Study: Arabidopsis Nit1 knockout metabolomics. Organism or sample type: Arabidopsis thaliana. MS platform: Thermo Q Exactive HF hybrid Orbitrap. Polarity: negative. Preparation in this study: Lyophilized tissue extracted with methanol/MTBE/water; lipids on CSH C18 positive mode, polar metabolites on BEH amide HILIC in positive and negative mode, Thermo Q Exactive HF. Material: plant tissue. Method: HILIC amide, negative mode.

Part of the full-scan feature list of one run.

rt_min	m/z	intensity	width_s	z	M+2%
0.02	102.948	2.4e6	3	-	-
0.02	336.859	1.6e6	2	-	-
0.02	180.899	6.9e5	7	-	-
0.02	188.933	5.7e5	3	-	-
0.02	144.942	4.7e5	3	-	-
0.03	61.987	4.6e6	6	-	-
0.03	170.870	3.8e5	10	-	-
0.06	61.987	4.2e6	3	-	-
0.06	141.867	4.8e5	9	-	-
0.06	143.864	3.2e5	11	-	-
0.14	61.987	4.6e6	4	-	-
0.14	164.835	7.4e5	20	-	-
0.14	128.034	2.0e6	2	-	-
0.20	61.987	4.5e6	2	-	-
0.21	102.948	3.4e5	6	-	-
0.23	61.987	4.1e6	2	-	-
0.24	61.987	4.4e6	4	-	-
0.28	102.948	2.8e5	3	-	-
0.29	61.987	3.9e6	1	-	-
0.29	162.838	1.8e6	18	-	-
0.36	61.987	4.6e6	6	-	-
0.36	128.034	2.3e6	17	-	-
0.36	92.927	2.7e5	6	-	-
0.39	61.987	4.2e6	3	-	-
0.39	115.920	3.3e5	20	1	-
0.41	119.946	5.7e5	20	-	-
0.41	92.927	2.9e5	5	-	-
0.42	164.835	4.5e5	7	-	-
0.46	128.034	2.2e6	3	-	-
0.47	144.922	4.5e5	12	-	-
0.49	146.965	1.0e6	26	-	-
0.53	115.920	6.8e5	4	-	-
0.57	128.034	2.3e6	11	-	-
0.57	146.965	1.1e6	10	-	-
0.59	61.987	4.1e6	2	-	-
0.63	61.987	4.4e6	2	-	-
0.66	61.987	4.3e6	3	-	-
0.68	132.867	4.1e5	3	-	-
0.69	61.987	4.6e6	4	-	-
0.70	144.922	9.9e5	14	-	-
0.70	119.946	6.4e5	28	-	-
0.73	61.987	4.7e6	5	-	-
0.73	116.927	1.1e6	33	-	-
0.73	115.920	8.7e5	12	-	-
0.73	237.017	3.8e5	2	-	-
0.73	165.020	5.4e5	2	1	-
0.73	101.933	3.6e5	16	-	-
0.74	128.034	2.2e6	8	-	-
0.74	141.020	1.9e6	2	1	-
0.74	162.939	3.1e5	49	-	-
0.75	118.004	1.5e6	2	-	-
0.75	161.010	1.3e6	2	1	-
0.75	146.965	1.1e6	8	-	-
0.75	239.032	4.2e5	3	1	-
0.75	132.867	4.0e5	15	-	-
0.75	92.927	3.2e5	6	-	-
0.75	101.023	2.8e5	15	-	-
0.77	61.987	4.5e6	3	-	-
0.77	109.998	6.6e5	2	-	-
0.77	116.024	5.5e5	3	1	-
0.78	90.009	3.9e6	3	1	-
0.78	305.943	7.1e5	2	-	-
0.78	108.985	4.4e5	2	-	-
0.78	144.019	3.7e5	3	1	-
0.79	183.926	4.4e5	2	-	-
0.79	117.020	3.2e5	2	-	-
0.79	121.003	3.0e5	2	-	-
0.80	489.278	3.0e5	2	1	-
0.80	148.952	2.9e5	2	-	-
0.81	118.015	4.5e5	2	-	-
0.82	132.019	2.0e6	2	1	-
0.82	61.987	4.3e6	5	-	-
0.82	163.947	2.7e6	2	1	9
0.82	144.922	1.0e6	7	-	-
0.82	112.998	5.8e5	2	-	-
0.83	94.003	2.8e6	1	1	-
0.84	195.920	1.6e6	2	-	-
0.84	115.920	8.6e5	4	-	-
0.84	101.933	3.4e5	5	-	-
0.84	115.962	2.8e5	2	-	-
0.85	98.955	9.6e5	2	-	-
0.85	135.001	4.4e5	2	-	-
0.85	168.020	3.4e5	2	-	-
0.86	221.905	2.9e5	2	-	-
0.88	165.040	5.2e5	5	-	-
0.88	313.079	3.3e5	2	-	-
0.89	61.987	4.7e6	5	-	-
0.89	146.965	8.6e5	10	-	-
0.89	239.060	5.6e5	4	-	-
0.92	227.892	6.4e5	2	-	-
0.92	233.155	4.7e5	2	1	-
0.92	190.897	2.7e5	2	-	-
0.92	65.013	3.1e6	3	1	-
0.92	458.103	1.0e6	2	1	-
0.94	130.040	2.1e6	2	1	-
0.94	116.024	1.2e6	2	1	-
0.94	118.040	1.2e6	2	1	-
0.94	142.040	4.7e5	2	-	-
0.94	140.024	4.3e5	2	-	-
0.94	156.056	2.8e5	2	-	-
0.95	164.046	2.1e6	2	1	-
0.95	144.056	6.3e5	2	-	-
0.95	119.946	4.2e5	3	-	-
0.95	153.868	3.3e5	30	-	-
0.96	353.910	1.4e6	2	1	25
0.96	239.129	1.2e6	2	1	-
0.96	239.060	8.0e5	2	-	-
0.96	132.867	6.2e5	6	-	-
0.96	133.013	2.8e5	18	-	-
0.96	100.932	3.0e6	34	-	-
0.96	107.024	1.5e6	2	1	-
0.96	255.822	1.3e6	48	-	-
0.96	257.819	1.3e6	49	-	-
0.96	162.838	8.4e5	4	-	-
0.96	231.932	8.3e5	61	-	-
0.96	259.816	4.1e5	50	-	-
0.96	101.933	3.7e5	11	-	-
0.96	339.894	3.3e5	2	-	-
0.96	226.996	3.1e5	5	-	-
0.97	417.062	1.2e6	2	-	-
0.97	183.102	4.1e5	2	-	-
0.97	134.894	3.1e5	7	-	-
0.97	474.080	3.0e5	2	-	-
0.98	132.056	3.5e5	2	-	-
0.99	187.051	2.9e6	2	1	-
0.99	169.040	6.0e5	2	-	-
0.99	108.019	3.8e5	2	-	-
1.00	66.008	1.8e6	2	-	-
1.00	88.969	1.1e6	1	-	-
1.00	120.056	4.7e5	2	-	-
1.00	185.017	4.1e5	2	-	-
1.00	321.211	3.5e5	2	-	-
1.00	267.124	7.8e5	2	1	-
1.00	116.024	6.2e5	3	-	-
1.00	325.185	4.5e5	5	1	-
1.00	307.195	3.5e5	2	-	-
1.01	134.035	1.0e6	3	1	-
1.01	136.051	9.7e5	3	1	-
1.01	195.102	6.2e5	2	-	-
1.01	239.092	5.2e5	2	-	-
1.01	151.112	4.9e5	2	-	-
1.01	137.966	4.4e5	2	-	-
1.01	148.051	4.4e5	3	-	-
1.01	146.035	2.8e5	2	-	-
1.02	128.034	2.2e6	6	-	-
1.02	293.180	2.1e6	2	1	-
1.02	197.807	1.7e6	55	-	-
1.02	195.810	1.3e6	56	1	-
1.02	199.805	8.4e5	55	-	-
1.02	181.050	6.5e5	2	1	-
1.02	106.040	5.8e5	2	1	-
1.02	335.954	5.5e5	2	-	-
1.02	337.206	3.8e5	2	-	-
1.03	109.040	1.8e6	3	1	-
1.03	122.035	1.4e6	1	1	-
1.03	144.922	8.2e5	5	-	-
1.03	162.838	7.7e5	4	-	-
1.03	138.019	7.5e5	2	-	-
1.03	311.169	6.0e5	4	1	3
1.03	121.028	5.0e5	2	-	-
1.03	268.943	3.1e5	2	-	-
1.03	279.164	2.9e5	2	-	-
1.03	120.019	2.7e5	3	-	-
1.04	155.873	3.6e5	3	-	-
1.04	69.008	2.8e5	3	-	-
1.04	272.006	2.3e6	2	-	-
1.04	309.174	9.4e5	2	-	-
1.04	98.024	5.2e5	2	-	-
1.04	218.817	4.8e5	2	-	-
1.04	112.936	4.4e5	2	-	-
1.04	111.928	3.2e5	2	-	-
1.05	92.024	7.5e5	3	-	-
1.05	353.013	4.8e5	2	-	-
1.06	178.880	2.8e6	4	1	40
1.06	138.940	9.9e5	2	-	-
1.06	158.900	7.8e5	2	1	-
1.06	160.920	7.3e5	2	-	-
1.06	95.024	6.9e5	2	-	-
1.06	285.841	6.6e5	2	-	-
1.06	200.881	5.5e5	3	-	-
1.06	79.956	4.6e5	1	-	-
1.06	227.865	4.1e5	2	-	-
1.06	201.876	4.1e5	3	1	-
1.06	154.914	3.3e5	2	-	-
1.06	155.906	3.1e5	2	-	-
1.07	162.982	1.0e6	2	-	-
1.07	118.991	8.4e5	2	-	-
1.07	142.952	2.8e5	3	-	-
1.08	61.987	2.3e6	2	-	-
1.08	264.830	1.8e6	2	-	-
1.08	206.854	9.3e5	4	-	-
1.08	266.827	8.3e5	2	-	-
1.08	208.851	3.4e5	4	-	-
1.08	150.001	3.1e5	2	-	-
1.09	307.922	2.2e6	2	1	21
1.09	241.823	7.4e5	2	-	-
1.09	243.820	5.1e5	2	-	-
1.09	353.201	2.9e5	2	-	-
1.10	299.035	1.6e6	2	1	4
1.10	183.848	6.4e5	3	-	-
